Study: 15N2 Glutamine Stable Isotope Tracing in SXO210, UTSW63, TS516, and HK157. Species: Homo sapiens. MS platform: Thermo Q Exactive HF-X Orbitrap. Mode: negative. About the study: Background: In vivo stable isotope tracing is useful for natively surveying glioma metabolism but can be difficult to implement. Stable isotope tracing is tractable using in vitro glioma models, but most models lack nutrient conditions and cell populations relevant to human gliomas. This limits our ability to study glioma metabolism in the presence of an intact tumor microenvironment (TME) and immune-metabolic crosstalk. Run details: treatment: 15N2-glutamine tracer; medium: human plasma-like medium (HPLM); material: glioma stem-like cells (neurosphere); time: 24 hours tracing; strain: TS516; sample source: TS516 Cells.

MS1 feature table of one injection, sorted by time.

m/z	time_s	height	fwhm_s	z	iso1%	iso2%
73.041	275	5.9e4	55	-	-	-
100.985	275	5.7e4	81	-	-	-
112.073	275	5.3e4	7	-	-	-
229.112	275	5.3e4	28	-	-	-
228.932	275	4.5e4	19	-	-	-
169.029	276	1.1e5	9	-	-	-
176.038	276	1.0e5	10	-	-	-
384.960	276	8.4e4	7	-	-	-
96.977	276	8.4e4	28	-	-	-
148.061	277	6.3e5	20	1	6	-
120.066	277	9.2e4	17	-	-	-
172.958	279	8.6e5	7	-	-	-
137.035	280	4.2e5	10	1	9	-
93.046	280	6.5e4	9	-	-	-
385.114	280	6.2e4	10	-	-	-
143.035	280	5.3e4	40	-	-	-
382.032	280	4.6e4	10	-	-	-
278.060	281	1.5e5	10	-	-	-
320.057	281	7.0e4	9	-	-	-
304.083	281	6.5e4	10	-	-	-
94.998	281	5.9e4	16	-	-	-
79.957	281	5.1e4	34	-	-	-
280.057	281	5.0e4	9	-	-	-
305.078	282	2.0e5	12	-	-	-
208.065	282	1.4e5	16	-	-	-
214.939	282	1.2e5	79	-	-	-
260.093	282	1.1e5	12	-	-	-
318.078	282	6.4e4	12	-	-	-
145.050	282	6.3e4	17	-	-	-
294.034	282	6.1e4	10	-	-	-
463.192	282	5.9e4	7	-	-	-
168.050	282	4.6e4	48	-	-	-
151.061	283	1.6e5	16	-	-	-
302.104	283	1.4e5	12	-	-	-
321.052	283	8.9e4	12	-	-	-
168.993	283	6.8e4	26	-	-	-
74.025	283	6.2e4	7	-	-	-
384.986	284	6.3e4	19	-	-	-
240.099	284	6.3e4	9	-	-	-
220.096	284	6.1e4	12	-	-	-
164.986	284	5.9e4	10	-	-	-
137.996	284	5.6e4	91	-	-	-
494.169	284	5.6e4	5	-	-	-
76.970	286	3.4e5	6	-	-	-
228.983	286	6.6e4	44	-	-	-
251.004	286	4.6e4	9	-	-	-
111.020	287	3.7e5	17	-	-	-
243.135	287	1.9e5	9	-	-	-
303.083	287	6.8e4	9	-	-	-
227.103	287	5.2e4	7	-	-	-
281.005	287	4.8e4	7	-	-	-
313.053	287	4.5e4	12	-	-	-
273.060	288	3.6e5	9	1	9	-
279.039	288	2.0e5	10	1	14	-
244.059	288	1.9e5	9	-	-	-
289.034	288	1.7e5	10	-	-	-
166.018	288	1.2e5	9	-	-	-
355.063	288	9.6e4	9	-	-	-
336.056	288	9.1e4	10	-	-	-
349.055	288	7.3e4	10	-	-	-
224.852	288	7.1e4	20	-	-	-
335.061	288	5.2e4	13	-	-	-
280.036	288	4.7e4	9	-	-	-
394.998	288	4.6e4	13	-	-	-
333.081	289	1.4e5	10	1	16	-
309.037	289	1.2e5	9	-	-	-
306.058	289	1.1e5	12	-	-	-
110.024	289	8.5e4	16	-	-	-
325.065	289	6.9e4	12	-	-	-
252.076	289	6.3e4	9	-	-	-
311.034	289	5.0e4	9	-	-	-
112.040	290	2.1e5	9	-	-	-
371.037	290	8.4e4	10	-	-	-
139.051	290	6.5e4	9	-	-	-
296.100	291	7.1e4	11	-	-	-
281.036	291	5.0e4	13	-	-	-
76.970	293	3.1e5	22	-	-	-
144.066	293	5.7e4	9	-	-	-
115.015	293	5.1e4	19	-	-	-
178.934	293	4.7e4	84	-	-	-
72.993	294	6.1e5	65	-	-	-
270.101	294	3.6e5	146	1	12	-
84.951	294	3.4e5	8	-	-	-
168.949	294	1.1e5	13	-	-	-
172.987	294	9.9e4	11	-	-	-
192.990	294	7.2e4	9	-	-	-
294.982	294	5.9e4	9	-	-	-
292.917	294	5.2e4	48	-	-	-
94.964	294	4.6e4	14	-	-	-
136.028	294	4.6e4	11	-	-	-
157.013	295	2.6e5	11	-	-	-
220.008	295	1.7e5	9	-	-	-
144.012	295	1.1e5	8	-	-	-
167.931	295	1.0e5	8	-	-	-
239.016	295	8.6e4	8	-	-	-
254.990	295	8.4e4	9	-	-	-
162.960	295	7.4e4	61	-	-	-
165.076	295	6.7e4	11	-	-	-
243.160	295	5.1e4	12	-	-	-
167.057	295	4.8e4	116	-	-	-
169.928	295	4.4e4	9	-	-	-
172.958	296	9.2e5	11	-	-	-
100.022	296	2.5e5	8	-	-	-
217.034	296	9.2e4	11	-	-	-
321.019	296	4.9e4	7	-	-	-
281.248	297	1.0e5	6	-	-	-
92.025	297	8.3e4	9	-	-	-
384.960	297	8.0e4	7	-	-	-
124.974	297	7.2e4	12	-	-	-
187.097	297	6.3e4	13	-	-	-
160.949	298	4.8e4	62	-	-	-
94.998	300	4.6e4	26	-	-	-
270.935	301	9.1e4	124	-	-	-
180.952	301	9.0e4	76	-	-	-
191.082	301	8.2e4	9	-	-	-
229.112	301	6.6e4	29	-	-	-
238.910	301	5.8e4	49	-	-	-
302.890	302	1.7e5	58	-	-	-
244.905	302	9.0e4	68	-	-	-
164.978	302	6.4e4	47	-	-	-
200.002	302	4.8e4	9	-	-	-
202.108	302	4.8e4	8	-	-	-
166.054	303	7.8e5	44	-	-	-
204.913	303	2.6e5	93	-	-	-
326.851	303	4.6e4	33	-	-	-
140.985	304	9.6e4	33	-	-	-
115.040	305	4.8e5	14	-	-	-
384.958	305	6.7e4	14	-	-	-
158.970	305	5.7e4	51	-	-	-
276.853	305	4.9e4	44	-	-	-
220.887	307	2.0e5	96	-	-	-
116.972	307	2.0e5	56	-	-	-
236.861	307	5.4e4	76	-	-	-
128.010	308	3.9e5	100	-	-	-
169.030	308	1.1e5	28	-	-	-
270.942	308	8.2e4	41	-	-	-
229.113	308	6.1e4	45	-	-	-
286.916	309	1.8e5	43	-	-	-
248.057	309	9.9e4	67	-	-	-
260.879	309	8.2e4	74	-	-	-
122.022	309	7.1e4	58	-	-	-
239.113	309	6.3e4	11	-	-	-
224.852	309	5.9e4	29	-	-	-
222.937	309	4.7e4	33	-	-	-
342.882	310	7.1e4	47	-	-	-
326.909	310	7.1e4	48	-	-	-
156.955	310	4.4e4	19	-	-	-
226.083	311	6.3e5	4	-	-	-
112.040	312	8.0e4	11	-	-	-
172.098	314	7.6e5	8	1	7	-
93.046	314	1.4e5	6	-	-	-
246.903	314	6.1e4	9	-	-	-
194.080	314	6.0e4	8	-	-	-
206.967	314	5.9e4	9	-	-	-
109.004	315	9.2e5	9	-	-	-
185.994	315	6.9e5	20	-	-	-
230.929	315	6.5e4	9	-	-	-
346.042	315	5.0e4	9	-	-	-
406.063	315	4.9e4	9	-	-	-
248.065	315	4.9e4	9	-	-	-
114.980	315	4.6e4	86	-	-	-
184.985	315	4.5e4	11	-	-	-
286.104	316	3.3e5	9	1	12	-
308.086	316	1.4e5	9	-	-	-
262.060	316	1.3e5	9	-	-	-
141.048	316	1.1e5	15	-	-	-
190.993	316	9.0e4	9	-	-	-
330.068	316	4.8e4	11	-	-	-
217.119	316	4.5e4	9	-	-	-
324.060	317	4.6e4	9	-	-	-
227.080	317	4.6e4	8	-	-	-
194.940	318	4.9e4	21	-	-	-
390.089	318	4.8e4	9	-	-	-
110.036	319	5.5e5	37	-	-	-
118.969	319	6.9e4	40	-	-	-
168.993	319	4.7e4	12	-	-	-
99.006	321	2.9e5	68	-	-	-
181.009	321	2.5e5	53	-	-	-
236.918	321	1.6e5	58	-	-	-
141.012	321	8.3e4	11	-	-	-
208.065	321	7.1e4	16	-	-	-
109.004	322	8.2e5	27	-	-	-
204.970	322	2.1e5	73	-	-	-
229.042	322	6.9e4	30	-	-	-
352.938	322	5.1e4	40	-	-	-
131.071	322	4.9e4	29	-	-	-
374.920	322	4.8e4	27	-	-	-
424.886	322	4.5e4	36	-	-	-
229.119	322	4.5e4	16	-	-	-
220.944	323	3.4e5	63	-	-	-
246.981	323	2.5e5	49	-	-	-
368.919	323	1.1e5	47	-	-	-
400.867	323	6.3e4	33	-	-	-
163.072	324	2.6e5	9	-	-	-
254.961	324	1.2e5	87	-	-	-
199.049	324	9.4e4	8	-	-	-
226.068	324	6.3e4	9	-	-	-
223.093	325	1.4e5	8	-	-	-
318.921	325	1.4e5	49	-	-	-
318.864	325	7.3e4	44	-	-	-
196.983	325	7.2e4	54	-	-	-
384.893	326	1.3e5	30	-	-	-
286.973	326	9.5e4	48	-	-	-
125.025	326	6.7e4	45	-	-	-
302.947	328	1.8e5	48	-	-	-
141.047	328	1.4e5	16	-	-	-
216.990	328	9.7e4	9	-	-	-
229.111	328	6.5e4	21	-	-	-
168.033	328	5.5e4	8	-	-	-
119.059	328	5.4e4	21	-	-	-
132.012	329	3.1e5	7	-	-	-
178.051	329	2.2e5	8	-	-	-
214.015	329	1.2e5	7	-	-	-
202.037	329	1.2e5	78	-	-	-
164.110	329	1.1e5	9	-	-	-
400.924	329	7.9e4	33	-	-	-
319.073	329	7.1e4	6	-	-	-
181.015	330	1.4e5	52	-	-	-
230.045	330	1.2e5	83	-	-	-
265.023	330	8.9e4	8	-	-	-
232.979	330	7.4e4	65	-	-	-
286.067	330	6.6e4	9	-	-	-
111.008	330	5.7e4	128	-	-	-
160.061	330	5.6e4	6	-	-	-
224.027	330	4.8e4	7	-	-	-
246.074	331	9.0e5	8	1	12	-
185.994	331	7.0e5	197	-	-	-
249.049	331	5.1e5	8	1	12	-
130.087	331	2.9e5	5	-	-	-
147.045	331	2.8e5	8	-	-	-
262.048	331	2.2e5	8	1	14	-
351.132	331	1.7e5	7	1	26	-
222.030	331	1.6e5	8	-	-	-
204.064	331	1.5e5	9	-	-	-
141.013	331	9.4e4	50	-	-	-
334.895	331	6.4e4	31	-	-	-
165.068	331	6.3e4	8	-	-	-
203.022	331	4.6e4	7	-	-	-
133.050	331	4.5e4	12	-	-	-
450.016	331	4.4e4	10	-	-	-
173.082	332	1.0e5	12	-	-	-
228.983	332	6.5e4	20	-	-	-
368.012	332	6.5e4	8	-	-	-
454.111	333	1.4e5	8	-	-	-
278.929	335	1.3e5	34	-	-	-
129.019	335	9.5e4	10	-	-	-
426.961	335	5.7e4	29	-	-	-
262.955	336	3.4e5	44	-	-	-
236.992	336	9.6e4	28	-	-	-
215.032	336	8.2e4	99	-	-	-
218.103	337	7.1e5	3	-	-	-
140.986	337	1.8e5	26	-	-	-
349.076	337	1.0e5	9	-	-	-
364.066	337	1.0e5	12	-	-	-
334.028	337	4.4e4	6	-	-	-
212.090	338	6.1e5	8	1	7	-
215.065	338	2.1e5	8	-	-	-
213.087	338	1.4e5	8	-	-	-
176.092	338	1.1e5	8	-	-	-
170.080	338	7.7e4	12	-	-	-
224.850	338	7.1e4	17	-	-	-
203.023	338	6.3e4	7	-	-	-
283.163	338	6.2e4	6	-	-	-
119.037	338	5.1e4	13	-	-	-
252.083	338	4.7e4	6	-	-	-
72.993	339	8.1e5	48	-	-	-
348.092	339	2.1e5	10	1	14	-
228.064	339	1.6e5	8	-	-	-
288.071	339	1.1e5	10	-	-	-
156.993	339	1.0e5	20	-	-	-
360.989	339	6.8e4	33	-	-	-
216.062	339	5.6e4	9	-	-	-
324.048	339	4.8e4	9	-	-	-
115.003	340	2.5e5	16	-	-	-
370.074	340	6.9e4	10	-	-	-
386.048	340	6.0e4	12	-	-	-
278.986	340	6.0e4	31	-	-	-
240.085	342	1.2e5	8	-	-	-
146.082	342	1.0e5	7	-	-	-
238.994	342	6.6e4	37	-	-	-
300.106	343	2.5e5	8	-	-	-
360.932	343	1.2e5	30	-	-	-
322.088	343	8.0e4	8	-	-	-
303.081	343	7.4e4	9	-	-	-
384.951	343	7.2e4	31	-	-	-
316.080	343	7.1e4	7	-	-	-
167.997	343	6.0e4	8	-	-	-
351.067	343	5.6e4	15	-	-	-
344.958	344	1.8e5	33	-	-	-
88.040	344	1.2e5	22	-	-	-
328.984	344	1.1e5	33	-	-	-
243.080	344	9.2e4	8	-	-	-
141.021	344	8.0e4	7	-	-	-
71.014	344	6.2e4	20	-	-	-
376.906	344	6.2e4	22	-	-	-
442.935	344	5.4e4	30	-	-	-
87.045	345	5.4e5	5	-	-	-
166.018	345	9.5e4	6	-	-	-
466.896	345	5.5e4	30	-	-	-
119.011	345	5.4e4	31	-	-	-
263.012	346	6.8e4	31	-	-	-
283.028	346	6.0e4	23	-	-	-
109.004	347	8.2e5	11	-	-	-
130.051	347	3.1e5	7	-	-	-
363.906	347	9.4e4	7	-	-	-
347.932	347	8.7e4	8	-	-	-
305.922	347	6.5e4	6	-	-	-
331.958	347	6.0e4	7	-	-	-
119.037	347	4.8e4	12	-	-	-
215.028	347	4.5e4	5	-	-	-
141.012	349	9.5e4	19	-	-	-
350.907	349	9.0e4	8	-	-	-
126.905	349	8.8e4	11	-	-	-
203.023	349	8.3e4	15	-	-	-
249.955	349	7.3e4	9	-	-	-
284.878	349	7.0e4	6	-	-	-
366.881	349	6.4e4	6	-	-	-
281.903	349	6.3e4	9	-	-	-
321.896	349	5.6e4	7	-	-	-
223.919	349	5.4e4	6	-	-	-
146.933	350	2.7e5	8	-	-	-
146.961	350	1.1e5	14	-	-	-
268.904	350	8.3e4	13	-	-	-
204.000	350	7.2e4	14	-	-	-
353.881	350	7.2e4	5	-	-	-
369.855	350	5.2e4	4	-	-	-
224.851	351	6.7e4	6	-	-	-
369.913	351	4.5e4	9	-	-	-
222.952	352	1.0e5	11	-	-	-
273.076	352	9.1e4	11	-	-	-
388.861	352	5.7e4	8	-	-	-
473.838	352	5.4e4	8	-	-	-
119.037	352	4.7e4	16	-	-	-
339.927	352	4.6e4	5	-	-	-
231.943	353	7.1e5	7	-	-	-
417.872	353	6.1e5	7	-	-	-
433.846	353	5.1e5	7	-	-	-
518.824	353	3.7e5	7	-	-	-
502.850	353	3.5e5	7	-	-	-
332.895	353	3.5e5	7	-	-	-
316.921	353	3.4e5	7	-	-	-
401.898	353	3.2e5	7	-	-	-
603.801	353	2.5e5	7	-	-	-
206.974	353	2.4e5	7	1	13	-
534.798	353	2.3e5	6	-	-	-
148.970	353	2.0e5	12	-	-	-
348.869	353	2.0e5	7	-	-	-
449.820	353	2.0e5	7	-	-	-
619.775	353	1.8e5	7	-	-	-
130.992	353	1.6e5	9	-	-	-
587.828	353	1.5e5	7	-	-	-
240.902	353	1.4e5	6	-	-	-
704.753	353	1.3e5	6	-	-	-
486.876	353	1.3e5	7	-	-	-
164.938	353	1.1e5	12	-	-	-
688.779	353	1.1e5	7	-	-	-
720.727	353	9.4e4	6	-	-	-
635.749	353	8.7e4	5	-	-	-
219.977	353	8.4e4	13	-	-	-
789.731	353	7.5e4	6	-	-	-
243.899	353	7.3e4	6	-	-	-
283.976	353	6.8e4	6	-	-	-
773.757	353	6.2e4	5	-	-	-
435.844	353	6.1e4	6	-	-	-
672.806	353	5.8e4	5	-	-	-
520.821	353	5.6e4	5	-	-	-
465.794	353	5.3e4	5	-	-	-
536.795	353	4.9e4	5	-	-	-
263.891	353	4.7e4	6	-	-	-
109.004	354	7.4e5	6	-	-	-
146.999	354	3.4e5	13	-	-	-
121.031	354	1.6e5	113	-	-	-
247.917	354	1.3e5	7	-	-	-
210.946	354	1.3e5	7	-	-	-
244.897	354	1.1e5	5	-	-	-
146.970	354	1.1e5	11	-	-	-
186.958	354	1.0e5	9	-	-	-
156.963	354	9.1e4	13	-	-	-
550.772	354	7.2e4	6	-	-	-
805.705	354	6.8e4	5	-	-	-
364.842	354	6.8e4	6	-	-	-
158.082	354	6.5e4	8	-	-	-
169.030	354	6.5e4	58	-	-	-
414.898	354	6.0e4	8	-	-	-
146.998	356	3.0e5	12	-	-	-
146.932	356	2.7e5	11	-	-	-
146.969	356	1.5e5	7	-	-	-
147.963	356	1.2e5	12	-	-	-
146.956	356	7.9e4	13	-	-	-
372.887	356	5.7e4	8	-	-	-
183.984	356	4.9e4	15	-	-	-
146.974	356	4.5e4	6	-	-	-
398.924	356	4.4e4	7	-	-	-
103.040	357	4.3e5	7	-	-	-
146.962	357	1.6e5	13	-	-	-
203.023	357	7.3e4	8	-	-	-
209.976	357	7.0e4	12	-	-	-
286.003	357	4.8e4	6	-	-	-
147.970	357	4.7e4	13	-	-	-
265.929	358	1.2e5	7	-	-	-
